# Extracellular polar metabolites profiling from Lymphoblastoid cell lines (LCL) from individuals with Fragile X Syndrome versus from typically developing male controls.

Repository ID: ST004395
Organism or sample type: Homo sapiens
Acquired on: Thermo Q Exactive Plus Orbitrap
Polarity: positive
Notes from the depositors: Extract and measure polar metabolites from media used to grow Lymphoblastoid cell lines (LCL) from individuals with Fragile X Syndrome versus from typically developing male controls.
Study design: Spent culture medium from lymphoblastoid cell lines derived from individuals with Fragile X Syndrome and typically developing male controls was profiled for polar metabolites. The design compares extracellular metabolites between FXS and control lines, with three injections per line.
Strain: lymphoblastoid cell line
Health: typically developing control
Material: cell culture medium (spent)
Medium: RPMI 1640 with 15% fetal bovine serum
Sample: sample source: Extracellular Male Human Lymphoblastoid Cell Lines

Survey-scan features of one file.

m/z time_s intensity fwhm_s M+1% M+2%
75.101 9 4.8e5 15 - -
74.097 15 8.1e6 15 - -
111.092 22 2.9e6 6 - -
98.072 27 6.2e5 7 - -
74.097 32 5.7e6 19 - -
131.162 34 1.1e6 22 - -
88.076 41 4.2e6 9 - -
131.162 44 1.1e6 15 - -
111.092 47 2.5e6 25 - -
171.149 53 2.3e6 44 - -
131.162 54 1.0e6 29 - -
74.097 59 5.1e6 19 - -
111.092 65 2.7e6 10 - -
98.072 66 7.8e5 20 - -
74.097 67 5.4e6 12 - -
111.092 72 3.6e6 7 - -
171.149 73 2.4e6 6 - -
167.154 73 2.0e6 6 10 -
139.123 73 1.8e6 93 - -
100.112 73 6.5e5 361 - -
128.954 78 8.7e5 37 - -
171.149 85 2.3e6 13 - -
96.081 91 8.3e5 19 - -
74.097 94 5.1e6 10 - -
88.076 94 4.5e6 9 - -
111.092 94 2.4e6 13 - -
171.149 94 2.3e6 36 - -
74.097 98 4.9e6 6 - -
144.982 103 1.4e6 7 4 -
96.081 103 8.4e5 16 - -
178.122 104 1.3e6 7 - -
88.076 108 4.7e6 23 - -
74.097 110 4.9e6 51 - -
520.354 113 1.8e6 9 34 6
436.341 119 2.0e6 9 28 4
149.023 119 1.8e6 10 8 -
391.284 119 1.8e6 9 27 89
485.289 119 7.0e5 12 31 6
502.316 119 5.1e5 10 35 11
530.347 120 1.7e6 12 34 9
421.317 121 1.3e6 10 24 4
376.259 121 1.2e6 10 22 -
332.206 121 7.2e5 7 14 -
113.060 123 2.4e6 9 6 -
304.175 123 1.5e6 7 16 3
536.165 124 1.5e6 25 47 31
610.183 126 1.2e6 32 56 36
367.132 127 7.8e5 7 16 -
643.225 130 9.8e5 13 36 9
684.202 130 7.2e5 35 - -
130.159 132 5.2e6 33 - -
111.092 132 3.2e6 33 - -
240.180 132 5.1e5 7 - -
114.037 133 2.0e6 4 8 -
380.163 134 4.0e7 7 20 4
160.043 134 2.4e7 7 7 4
335.105 134 1.4e7 7 16 4
176.070 134 1.2e7 6 10 -
524.370 134 8.9e6 10 31 5
104.107 134 2.2e6 9 - -
357.087 134 1.9e6 7 18 -
669.203 134 6.3e5 10 43 -
546.353 134 4.9e5 9 31 -
522.355 136 2.8e6 9 29 -
510.355 136 6.6e5 9 35 -
258.279 136 6.2e5 9 16 -
184.073 136 5.6e5 11 - -
496.339 137 1.3e7 10 26 5
290.268 137 1.1e7 10 18 2
86.097 137 8.2e5 16 - -
518.321 137 5.9e5 11 30 -
273.090 139 9.3e5 11 19 -
73.077 139 8.1e5 6 - -
494.323 139 5.7e5 9 24 -
309.126 140 8.7e7 9 16 4
230.247 140 1.2e6 9 13 -
174.058 140 8.2e5 9 - -
128.053 140 7.6e5 9 - -
520.332 140 6.2e5 9 28 9
274.273 140 5.4e5 10 19 -
171.149 142 2.3e6 27 - -
331.108 142 1.2e6 7 17 -
476.306 142 1.0e6 9 20 5
267.180 142 4.8e5 7 - -
432.280 143 1.4e6 9 20 -
226.180 143 1.2e6 7 15 -
244.190 143 6.0e5 7 17 -
388.253 144 1.9e6 7 15 -
156.138 144 1.4e6 9 9 -
218.129 144 8.9e5 9 13 -
307.111 144 6.4e5 17 17 -
495.379 144 4.8e5 7 23 -
223.154 144 4.8e5 9 12 -
343.295 146 5.2e5 7 19 -
184.060 147 3.8e6 7 8 -
344.227 147 1.8e6 7 16 -
327.201 147 6.4e5 7 - -
166.050 147 6.1e5 7 - -
180.102 149 7.3e6 6 12 -
283.175 149 1.7e6 6 14 -
281.095 149 1.5e6 7 14 -
300.201 149 1.3e6 6 14 -
209.138 149 6.1e5 7 - -
204.113 149 5.9e5 7 - -
573.237 150 1.1e7 6 31 4
528.179 150 9.4e6 6 29 3
353.116 150 5.1e6 6 16 -
240.123 150 3.2e6 7 13 -
550.161 150 1.9e6 6 27 -
302.196 150 1.6e6 6 17 -
239.149 150 1.5e6 6 11 -
374.170 150 1.4e6 7 22 -
274.107 150 7.7e5 6 - -
116.071 150 5.9e5 7 - -
202.086 150 5.5e5 4 - -
352.132 150 5.4e5 6 - -
419.228 150 5.4e5 7 27 -
279.091 150 4.8e5 9 13 -
88.076 152 4.9e6 6 - -
454.109 152 8.7e5 6 18 -
239.139 152 5.3e5 10 13 -
195.123 153 1.1e6 15 9 -
104.107 155 4.4e6 41 6 -
86.097 155 1.0e6 90 - -
74.097 156 5.0e6 9 - -
128.954 158 6.7e5 38 - -
171.149 159 2.4e6 7 - -
194.081 160 5.0e5 26 - -
267.145 162 7.3e5 23 12 -
88.076 163 5.1e6 12 - -
160.076 163 6.3e5 13 11 -
88.076 166 5.4e6 13 - -
74.097 166 5.2e6 9 - -
171.149 166 2.2e6 7 - -
96.081 166 1.2e6 86 - -
111.092 168 3.1e6 33 - -
332.331 169 8.0e5 26 23 -
100.076 175 6.1e5 20 6 -
304.299 181 1.5e6 26 22 3
74.097 185 5.0e6 9 - -
88.076 187 5.7e6 9 - -
309.126 187 8.2e5 6 14 -
87.092 187 5.4e5 155 - -
111.092 188 3.8e6 23 - -
202.180 191 8.4e5 20 12 -
190.050 191 6.2e5 22 11 -
118.086 191 5.7e5 197 - -
355.063 194 2.5e6 14 20 4
124.059 194 2.0e6 7 3 -
171.149 197 2.3e6 39 - -
111.092 198 3.0e6 9 - -
123.055 200 3.7e7 12 6 -
178.122 201 3.9e6 55 13 -
88.076 203 5.4e6 7 - -
74.097 203 4.8e6 10 - -
167.092 204 3.2e6 10 8 -
144.982 208 1.3e6 7 - -
146.980 208 5.7e5 16 - -
157.170 210 5.5e5 32 10 -
72.081 211 1.3e6 78 - -
246.170 214 1.5e6 28 14 -
88.076 219 5.7e6 22 - -
171.149 219 2.3e6 43 - -
111.092 222 3.4e6 25 - -
72.081 226 1.4e6 6 - -
74.097 227 5.6e6 29 - -
178.122 227 2.2e6 30 - -
170.073 229 5.8e5 16 - -
124.076 230 6.4e5 16 8 -
170.081 232 9.7e7 16 9 -
152.070 232 1.6e7 16 9 -
134.060 232 3.0e6 16 7 -
74.097 235 5.4e6 12 - -
96.081 235 1.5e6 70 - -
168.065 236 1.5e6 16 8 -
150.055 237 1.8e6 14 8 -
151.061 245 1.8e6 17 - -
137.046 245 9.2e5 22 - -
150.112 245 8.4e5 22 - -
74.097 246 5.6e6 16 - -
72.081 248 1.4e6 19 - -
87.092 248 6.1e5 40 - -
232.154 252 5.3e6 23 12 1
335.105 256 6.6e6 26 18 4
137.046 256 4.2e6 14 6 -
251.077 256 2.5e6 13 11 -
73.077 258 1.2e6 123 - -
112.051 258 5.2e5 7 - -
111.092 262 3.9e6 34 - -
222.116 262 2.5e6 42 11 -
159.092 262 1.1e6 24 9 -
112.087 262 6.9e5 131 - -
100.076 263 5.3e5 30 6 -
112.051 265 8.3e5 13 - -
153.066 265 5.1e5 22 9 -
88.076 266 6.1e6 27 - -
221.121 269 3.3e6 20 - -
410.119 269 1.2e6 21 22 -
138.066 269 1.1e6 7 - -
242.099 269 6.7e5 21 11 -
